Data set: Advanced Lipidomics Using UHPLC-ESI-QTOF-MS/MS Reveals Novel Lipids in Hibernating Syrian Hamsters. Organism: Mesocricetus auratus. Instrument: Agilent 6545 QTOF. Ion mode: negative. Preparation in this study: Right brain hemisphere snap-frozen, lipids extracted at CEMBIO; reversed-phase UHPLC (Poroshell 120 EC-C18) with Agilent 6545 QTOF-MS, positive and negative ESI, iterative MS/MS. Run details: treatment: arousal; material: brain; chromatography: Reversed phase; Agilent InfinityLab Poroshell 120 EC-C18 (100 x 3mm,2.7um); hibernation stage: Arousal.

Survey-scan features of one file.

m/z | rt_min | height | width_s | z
608.354 | 2.80 | 1.2e3 | 5 | -
697.357 | 2.80 | 1.0e3 | 6 | 1
383.300 | 2.81 | 1.1e3 | 4 | -
608.320 | 2.82 | 2.2e3 | 5 | 1
640.346 | 2.83 | 3.5e3 | 5 | 1
489.276 | 2.84 | 1.5e3 | 3 | 1
401.302 | 2.85 | 2.2e3 | 5 | 1
461.290 | 2.85 | 2.2e3 | 3 | -
349.236 | 2.85 | 1.4e3 | 6 | 1
681.322 | 2.85 | 1.2e3 | 4 | 1
323.259 | 2.85 | 2.9e3 | 6 | 1
506.288 | 2.85 | 2.4e3 | 3 | 1
806.305 | 2.85 | 1.2e3 | 4 | 1
664.281 | 2.85 | 9.4e2 | 4 | 1
560.296 | 2.86 | 7.9e3 | 4 | 1
642.299 | 2.86 | 4.1e3 | 5 | 1
724.303 | 2.86 | 2.1e3 | 4 | 1
586.291 | 2.86 | 1.4e3 | 3 | 1
500.275 | 2.86 | 1.1e3 | 4 | -
576.270 | 2.86 | 1.0e3 | 4 | 1
396.901 | 2.86 | 9.4e2 | 15 | -
668.293 | 2.87 | 9.6e2 | 4 | -
423.311 | 2.88 | 2.1e3 | 21 | -
546.280 | 2.89 | 2.3e3 | 6 | 1
120.039 | 2.89 | 1.1e3 | 48 | -
394.904 | 2.89 | 9.8e2 | 24 | -
537.342 | 2.89 | 9.3e2 | 22 | -
628.284 | 2.90 | 1.2e3 | 4 | -
528.309 | 2.90 | 7.7e3 | 4 | 1
433.272 | 2.90 | 4.6e3 | 4 | 1
411.251 | 2.90 | 1.7e3 | 4 | 1
610.312 | 2.90 | 1.3e3 | 4 | 1
655.422 | 2.90 | 1.2e3 | 3 | 1
341.305 | 2.92 | 5.1e3 | 3 | 1
602.346 | 2.93 | 1.4e3 | 4 | 1
437.290 | 2.94 | 3.3e3 | 4 | -
534.319 | 2.94 | 1.5e3 | 4 | 1
387.274 | 2.95 | 2.0e3 | 4 | -
285.181 | 2.96 | 2.7e3 | 209 | -
622.371 | 2.96 | 1.3e3 | 4 | 1
576.366 | 2.97 | 1.8e3 | 3 | 1
387.025 | 2.97 | 1.3e3 | 15 | -
548.335 | 2.98 | 1.5e3 | 4 | 1
375.275 | 2.98 | 1.5e3 | 5 | 1
511.303 | 2.98 | 1.2e3 | 2 | -
433.319 | 2.99 | 1.6e3 | 4 | 1
347.010 | 2.99 | 1.3e3 | 16 | -
387.252 | 3.00 | 2.2e3 | 4 | 1
408.313 | 3.00 | 1.3e3 | 7 | 1
403.231 | 3.00 | 9.6e2 | 4 | -
226.163 | 3.00 | 1.1e3 | 9 | -
550.315 | 3.00 | 9.6e2 | 4 | -
715.973 | 3.01 | 1.6e3 | 77 | -
156.943 | 3.02 | 9.7e2 | 8 | -
636.351 | 3.04 | 1.8e3 | 4 | 1
504.309 | 3.04 | 1.6e3 | 13 | -
407.316 | 3.05 | 2.3e3 | 4 | -
368.316 | 3.05 | 4.2e3 | 4 | 1
393.267 | 3.05 | 1.1e3 | 5 | -
306.218 | 3.05 | 9.4e2 | 5 | -
305.215 | 3.06 | 2.5e3 | 5 | -
340.208 | 3.06 | 2.0e3 | 6 | -
377.228 | 3.06 | 1.9e3 | 5 | -
295.226 | 3.06 | 1.6e3 | 8 | 1
594.484 | 3.06 | 1.5e3 | 5 | 1
518.288 | 3.06 | 1.4e3 | 4 | -
861.470 | 3.06 | 1.0e3 | 3 | 1
445.233 | 3.06 | 1.0e3 | 3 | -
584.248 | 3.06 | 9.8e2 | 5 | -
533.455 | 3.07 | 8.4e3 | 3 | 1
1176.234 | 3.07 | 7.5e3 | 3 | 1
615.458 | 3.07 | 6.9e3 | 3 | 1
436.283 | 3.07 | 6.8e3 | 4 | -
501.242 | 3.07 | 6.2e3 | 5 | 1
697.461 | 3.07 | 3.9e3 | 3 | 1
481.401 | 3.07 | 3.6e3 | 5 | 1
663.522 | 3.07 | 3.4e3 | 5 | 1
253.631 | 3.07 | 3.1e3 | 4 | -
674.367 | 3.07 | 3.0e3 | 5 | 1
351.220 | 3.07 | 2.4e3 | 5 | 1
779.464 | 3.07 | 2.2e3 | 3 | 1
564.330 | 3.07 | 1.9e3 | 4 | 1
457.194 | 3.07 | 1.2e3 | 3 | -
413.222 | 3.07 | 1.1e3 | 4 | -
365.235 | 3.07 | 1.1e3 | 5 | -
561.179 | 3.07 | 9.3e2 | 5 | -
151.026 | 3.07 | 9.3e2 | 4 | -
675.541 | 3.08 | 2.6e3 | 5 | 1
321.242 | 3.08 | 1.9e3 | 6 | 1
363.230 | 3.08 | 1.9e3 | 4 | 1
661.526 | 3.08 | 1.7e3 | 6 | 1
459.231 | 3.08 | 1.3e3 | 6 | 1
918.498 | 3.08 | 1.3e3 | 30 | -
541.233 | 3.08 | 1.3e3 | 5 | -
665.246 | 3.08 | 1.0e3 | 6 | -
583.245 | 3.09 | 3.0e3 | 5 | -
578.346 | 3.09 | 2.3e3 | 4 | 1
512.353 | 3.09 | 1.7e3 | 8 | -
616.362 | 3.09 | 1.2e3 | 4 | -
525.342 | 3.09 | 9.7e2 | 4 | -
